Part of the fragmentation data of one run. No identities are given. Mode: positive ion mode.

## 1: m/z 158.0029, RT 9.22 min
55.935:5 69.074:5 78.998:18 97.008:67 106.992:53 120.024:10 125.003:100 130.008:14 141.018:9 148.018:17

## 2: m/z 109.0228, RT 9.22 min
67.055:100 68.050:61 72.938:80 81.070:54 82.987:45 87.005:99

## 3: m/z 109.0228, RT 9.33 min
55.935:52 67.055:90 68.050:73 72.938:100

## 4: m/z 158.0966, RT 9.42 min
55.935:4 78.998:12 97.008:51 106.992:35 120.024:8 125.003:75 130.008:10 141.018:7 148.019:16 158.096:100

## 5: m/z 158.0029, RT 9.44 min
55.935:4 78.998:15 97.008:68 106.992:47 112.113:4 120.024:9 125.003:100 130.008:13 141.018:5 148.018:16

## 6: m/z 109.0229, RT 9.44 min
67.055:100 68.050:73 68.941:57 72.938:58 81.070:63

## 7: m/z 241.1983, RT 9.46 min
55.055:4 57.071:3 69.071:4 75.027:35 81.001:3 93.037:100 115.058:4 116.053:21 200.201:7 241.198:37

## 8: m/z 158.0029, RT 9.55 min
58.066:4 78.998:18 97.008:80 106.992:50 120.024:14 125.003:100 130.008:16 130.065:4 141.018:10 148.018:21

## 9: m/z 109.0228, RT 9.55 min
67.055:85 68.050:100 68.940:72 72.938:50 81.071:46 90.948:56 105.969:44

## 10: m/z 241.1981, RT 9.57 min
54.068:3 57.071:4 75.027:48 81.071:3 93.037:100 95.086:6 115.058:9 116.053:23 200.201:7 241.198:28

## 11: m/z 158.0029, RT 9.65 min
55.935:5 78.998:16 97.008:64 106.992:50 117.960:4 120.024:7 125.003:100 130.008:13 141.018:5 148.019:17

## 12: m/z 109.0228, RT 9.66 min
67.055:82 68.050:100 70.943:37 71.941:41 72.938:51 81.071:48 87.005:39

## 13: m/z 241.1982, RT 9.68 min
55.055:3 57.071:5 75.027:35 93.037:100 115.058:6 116.053:19 200.201:4 241.198:20

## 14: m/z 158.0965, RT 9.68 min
55.935:4 78.998:12 97.008:49 106.992:30 120.024:7 125.003:70 130.008:10 141.018:6 148.019:12 158.097:100

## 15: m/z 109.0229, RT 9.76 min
51.951:33 57.061:33 62.974:36 67.055:64 68.050:100 70.943:38 72.938:71 73.017:37 87.047:42 90.948:43

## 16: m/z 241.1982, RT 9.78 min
57.071:3 75.027:38 81.071:3 93.037:100 95.086:3 115.058:5 116.053:20 124.961:3 200.200:5 241.198:29

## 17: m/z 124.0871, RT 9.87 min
63.078:6 96.045:15 112.040:31 124.087:100

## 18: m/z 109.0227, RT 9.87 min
53.039:46 67.055:100 68.050:95 72.922:45 72.938:46 106.931:51

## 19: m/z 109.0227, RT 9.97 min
67.055:77 68.050:100 72.938:57 83.044:32 87.005:48 90.949:43 93.007:34

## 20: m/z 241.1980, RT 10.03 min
75.027:39 93.037:100 115.058:4 116.053:18 200.200:6 241.198:25

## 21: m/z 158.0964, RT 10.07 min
55.935:4 78.998:11 97.008:44 106.992:29 120.024:7 125.003:62 130.008:9 141.018:9 148.018:12 158.096:100

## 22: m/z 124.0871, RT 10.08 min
96.045:8 96.970:5 112.040:15 124.087:100

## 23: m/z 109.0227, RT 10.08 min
67.055:100 68.050:60 72.938:78 90.948:61 105.068:40

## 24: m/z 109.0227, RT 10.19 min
67.055:89 68.050:100 70.942:40 72.938:51 93.986:54

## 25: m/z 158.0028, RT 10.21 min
53.039:5 55.935:7 78.998:18 97.008:64 106.992:48 120.024:10 125.003:100 130.008:14 141.018:7 148.018:15

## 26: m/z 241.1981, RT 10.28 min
75.027:36 93.037:100 115.057:4 116.053:23 200.202:6 241.198:30

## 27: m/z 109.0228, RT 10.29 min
55.935:50 67.055:83 68.050:88 68.946:40 72.938:100 87.005:88

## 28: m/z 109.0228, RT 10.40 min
67.055:100 68.050:95 69.079:59 70.942:70 72.938:77 87.005:78

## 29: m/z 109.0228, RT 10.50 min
53.041:41 67.055:100 68.050:57 72.938:97 80.963:38 86.007:55 88.953:60 90.949:68

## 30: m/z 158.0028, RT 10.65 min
55.935:4 58.066:5 78.998:16 97.008:65 106.992:51 120.024:12 125.003:100 130.008:15 141.018:10 148.018:21

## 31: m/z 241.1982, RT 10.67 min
55.055:3 57.071:3 75.027:38 93.037:100 115.058:5 116.053:25 200.201:15 241.198:31

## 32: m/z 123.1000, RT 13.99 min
77.894:1 82.065:1 83.061:3 108.923:1 123.100:100

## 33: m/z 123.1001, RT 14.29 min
50.894:1 83.061:3 123.100:100

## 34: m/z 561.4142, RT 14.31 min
57.022:3 78.094:3 117.159:3 266.893:3 339.251:23 408.890:3 561.412:100

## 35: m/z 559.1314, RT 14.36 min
68.881:3 81.070:2 118.036:2 120.867:1 167.837:2 167.855:2 243.823:2 258.712:2 559.132:100

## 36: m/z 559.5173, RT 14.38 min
70.025:2 337.270:2 559.518:100

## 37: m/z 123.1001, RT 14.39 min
80.058:1 82.066:1 83.061:2 123.100:100

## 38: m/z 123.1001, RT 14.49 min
55.047:1 79.916:1 82.053:2 82.066:1 83.061:1 123.100:100

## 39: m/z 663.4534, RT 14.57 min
57.071:99 147.117:6 251.047:9 327.078:72 383.141:32 439.203:71 495.266:89 551.327:5 607.389:8 663.453:100

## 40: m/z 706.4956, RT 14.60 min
57.071:100 184.074:8 327.078:54 383.141:20 439.201:37 495.266:81 551.335:14 663.452:34 665.455:11 706.493:19

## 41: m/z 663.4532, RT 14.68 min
57.071:100 91.055:3 251.047:11 327.078:67 383.141:23 439.203:67 495.266:81 551.330:3 607.391:9 663.454:98

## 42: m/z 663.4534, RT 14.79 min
57.071:100 91.055:4 147.117:5 251.047:10 292.913:4 327.078:68 383.142:22 439.204:51 495.267:64 663.454:68

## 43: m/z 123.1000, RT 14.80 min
82.053:2 82.066:1 83.061:2 111.902:1 123.100:100

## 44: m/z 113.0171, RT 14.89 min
55.055:33 58.066:90 83.061:100 84.089:35

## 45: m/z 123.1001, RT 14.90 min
82.053:1 82.066:1 82.074:1 83.061:3 123.100:100

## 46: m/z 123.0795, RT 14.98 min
82.053:100 82.066:30 83.061:94 108.077:25

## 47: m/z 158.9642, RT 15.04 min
58.066:8 72.045:12 72.082:8 90.977:100

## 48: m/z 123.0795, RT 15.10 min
83.061:100 114.143:59

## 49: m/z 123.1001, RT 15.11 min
80.058:1 82.053:4 82.066:1 83.061:2 123.100:100

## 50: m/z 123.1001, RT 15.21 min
82.053:2 82.066:1 83.061:3 110.951:1 123.100:100

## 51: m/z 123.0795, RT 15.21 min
82.053:84 82.066:18 83.061:100

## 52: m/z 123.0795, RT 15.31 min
82.053:100 83.061:9 123.080:25

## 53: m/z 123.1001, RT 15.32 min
68.081:1 80.058:1 82.053:2 83.061:3 123.100:100

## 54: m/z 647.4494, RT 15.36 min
57.071:9 67.055:6 164.921:13 211.095:9 234.950:5 249.110:11 333.251:5 447.828:6 550.068:5 647.447:100

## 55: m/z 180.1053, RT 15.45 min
57.936:5 60.082:37 78.986:3 96.996:38 98.962:2 115.006:3 116.972:14 120.012:7 139.988:11 180.105:100

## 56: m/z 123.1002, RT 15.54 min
82.066:1 83.061:2 100.996:1 123.100:100

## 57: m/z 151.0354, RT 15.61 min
87.005:12 88.005:82 97.010:41 111.021:94 113.964:22 115.964:100 116.972:18 128.019:12 133.975:32 138.980:26

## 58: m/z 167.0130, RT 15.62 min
67.936:28 84.938:37 84.960:100 102.949:44 118.944:18 125.965:82 126.973:19 140.952:25 140.975:21 143.966:24

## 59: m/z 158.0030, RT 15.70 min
55.935:26 78.998:17 97.008:62 106.992:51 117.960:8 120.024:8 125.003:100 128.951:7 130.008:16 148.019:17

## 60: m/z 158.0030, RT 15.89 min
55.935:47 72.938:11 78.998:17 97.008:60 106.992:48 125.003:100 128.951:17 135.945:8 146.961:10 148.018:8

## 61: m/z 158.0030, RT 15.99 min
55.935:80 72.938:13 78.998:19 90.948:8 97.008:71 106.992:47 125.003:100 128.951:20 135.945:10 146.961:13

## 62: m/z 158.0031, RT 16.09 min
55.935:85 72.938:15 78.998:18 97.008:71 106.992:52 125.003:100 128.951:25 135.945:15 146.961:15 153.956:9

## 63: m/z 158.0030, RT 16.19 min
55.935:86 72.938:16 78.998:17 90.948:8 97.008:65 106.992:46 125.003:100 128.951:26 135.946:14 146.961:16

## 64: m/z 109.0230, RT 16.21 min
55.935:17 67.055:8 70.943:21 72.938:66 78.000:8 86.007:16 87.005:100 88.953:8 90.948:35 96.010:12

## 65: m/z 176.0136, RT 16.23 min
55.935:64 78.998:13 97.008:49 106.992:52 125.003:100 128.951:34 135.946:19 146.961:27 158.003:24 176.014:14

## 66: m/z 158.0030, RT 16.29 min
55.935:82 72.938:16 78.998:17 97.008:67 106.992:45 125.003:100 128.951:21 135.946:14 146.961:14 153.956:9

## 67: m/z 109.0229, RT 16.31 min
55.935:15 67.055:9 70.943:13 72.938:54 86.007:23 87.005:100 88.953:8 90.948:22 95.012:4 96.010:16

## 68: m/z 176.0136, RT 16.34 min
55.935:58 78.998:11 97.008:48 106.992:51 125.003:100 128.951:35 135.945:19 146.961:24 158.003:24 176.013:13

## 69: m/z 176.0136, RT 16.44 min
55.935:62 97.008:48 106.992:48 125.003:100 128.951:35 135.946:18 146.961:26 153.956:12 158.003:28 176.014:13

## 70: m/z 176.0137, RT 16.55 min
55.935:57 78.998:10 97.008:43 106.992:48 125.003:100 128.951:32 135.945:16 146.962:23 158.003:23 176.014:12

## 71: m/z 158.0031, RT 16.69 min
55.935:69 72.938:11 78.998:14 97.008:62 106.992:52 111.969:13 125.003:100 128.951:20 135.945:10 146.962:13

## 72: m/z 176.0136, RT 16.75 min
55.935:60 78.998:12 97.008:49 106.992:49 125.003:100 128.951:32 135.945:18 146.961:26 158.003:25 176.014:12

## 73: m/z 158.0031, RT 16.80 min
55.935:67 72.938:10 78.998:15 97.008:61 106.992:44 111.969:13 125.003:100 128.951:18 135.945:11 146.961:13

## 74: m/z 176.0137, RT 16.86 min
55.935:54 97.008:46 106.992:53 125.003:100 128.951:34 135.946:16 146.962:25 153.956:14 158.003:26 176.014:14

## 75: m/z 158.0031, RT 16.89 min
55.935:54 70.943:8 72.938:8 78.998:15 97.008:60 106.992:50 111.969:12 125.003:100 128.951:17 146.961:10

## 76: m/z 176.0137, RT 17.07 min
55.935:54 97.008:46 106.992:47 125.003:100 128.951:35 135.946:17 146.962:26 153.956:11 158.003:29 176.014:12

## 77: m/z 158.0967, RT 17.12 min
55.935:75 72.938:13 78.998:15 97.008:68 106.992:48 111.969:15 125.003:100 128.951:21 146.961:17 158.097:38

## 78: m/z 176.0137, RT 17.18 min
55.935:47 78.998:12 97.008:45 106.992:46 125.003:100 128.951:37 135.945:14 146.962:21 158.003:25 176.013:11

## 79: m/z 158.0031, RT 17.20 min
55.935:51 70.943:9 72.938:9 78.998:14 97.008:56 106.992:46 111.969:17 125.003:100 128.951:16 146.962:9

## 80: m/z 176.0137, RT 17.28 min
55.935:58 78.998:11 97.008:52 106.992:49 125.003:100 128.951:33 135.946:17 146.961:26 158.003:25 176.013:14

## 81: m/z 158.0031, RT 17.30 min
55.935:54 70.943:12 72.938:9 78.998:14 97.008:59 106.992:43 111.969:15 125.003:100 128.951:17 146.962:9

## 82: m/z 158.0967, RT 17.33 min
55.935:75 78.998:15 97.008:59 106.992:49 111.969:16 125.003:100 128.951:22 135.945:12 146.961:16 158.097:40

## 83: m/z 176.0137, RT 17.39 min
55.935:50 97.008:43 106.992:42 125.003:100 128.951:32 135.946:13 146.962:25 153.956:11 158.003:25 176.014:11

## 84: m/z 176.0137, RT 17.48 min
55.935:48 78.998:11 97.008:44 106.992:46 125.003:100 128.951:33 135.946:14 146.961:23 158.003:23 176.013:11

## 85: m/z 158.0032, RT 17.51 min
55.935:55 70.943:12 78.998:14 97.008:63 106.992:45 111.969:19 125.003:100 128.951:17 135.946:9 146.961:12

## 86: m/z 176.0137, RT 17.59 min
55.935:54 78.998:13 97.008:48 106.992:52 125.003:100 128.951:36 135.945:16 146.961:26 158.003:32 176.014:13

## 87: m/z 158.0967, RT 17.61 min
55.935:72 72.938:12 78.998:15 97.008:66 106.992:49 111.969:15 125.003:100 128.951:21 146.961:14 158.097:41

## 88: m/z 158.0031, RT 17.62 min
55.935:54 70.943:10 72.938:10 78.998:15 97.008:61 106.992:49 111.969:16 125.003:100 128.951:17 146.961:11

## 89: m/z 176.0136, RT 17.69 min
55.935:51 78.998:11 97.008:46 106.992:54 125.003:100 128.951:32 135.945:13 146.961:20 158.003:27 176.013:13

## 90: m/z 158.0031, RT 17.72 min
55.935:42 70.943:8 78.998:15 97.008:59 106.992:45 111.969:14 125.003:100 128.951:13 135.946:8 146.961:8

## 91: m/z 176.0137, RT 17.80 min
55.935:44 78.998:11 97.008:46 106.992:50 125.003:100 128.951:28 135.946:11 146.962:22 158.003:25 176.014:13

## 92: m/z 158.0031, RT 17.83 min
55.935:48 70.943:7 72.938:8 78.998:15 97.008:65 106.992:48 111.969:13 125.003:100 128.951:14 146.961:9

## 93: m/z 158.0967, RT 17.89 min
55.935:63 78.998:14 97.008:68 106.992:50 111.969:12 125.003:100 128.951:17 135.946:11 146.962:14 158.097:36

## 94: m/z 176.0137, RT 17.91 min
55.935:44 78.998:9 97.008:49 106.992:47 125.003:100 128.951:27 135.945:12 146.961:20 158.003:24 176.013:14

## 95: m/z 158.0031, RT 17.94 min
55.935:39 70.943:6 72.938:6 78.998:12 97.008:59 106.992:42 111.969:8 125.003:100 128.951:11 146.961:7

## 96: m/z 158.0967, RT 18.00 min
55.935:58 72.938:10 78.998:12 97.008:60 106.992:45 111.969:11 125.003:100 128.951:15 146.961:12 158.097:35

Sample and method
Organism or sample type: Mus musculus
Instrument: Q Exactive
Preparation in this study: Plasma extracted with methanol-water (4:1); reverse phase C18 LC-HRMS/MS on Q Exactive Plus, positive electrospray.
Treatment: prebiotic
Health: healthy
Material: blood plasma
Method: C18 positive, Q Exactive Plus
Extract: methanol-water (4:1)
Strain: C57Bl/6j
Dataset: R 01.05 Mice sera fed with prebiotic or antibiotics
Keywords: C57Bl/6, Mice, plasma
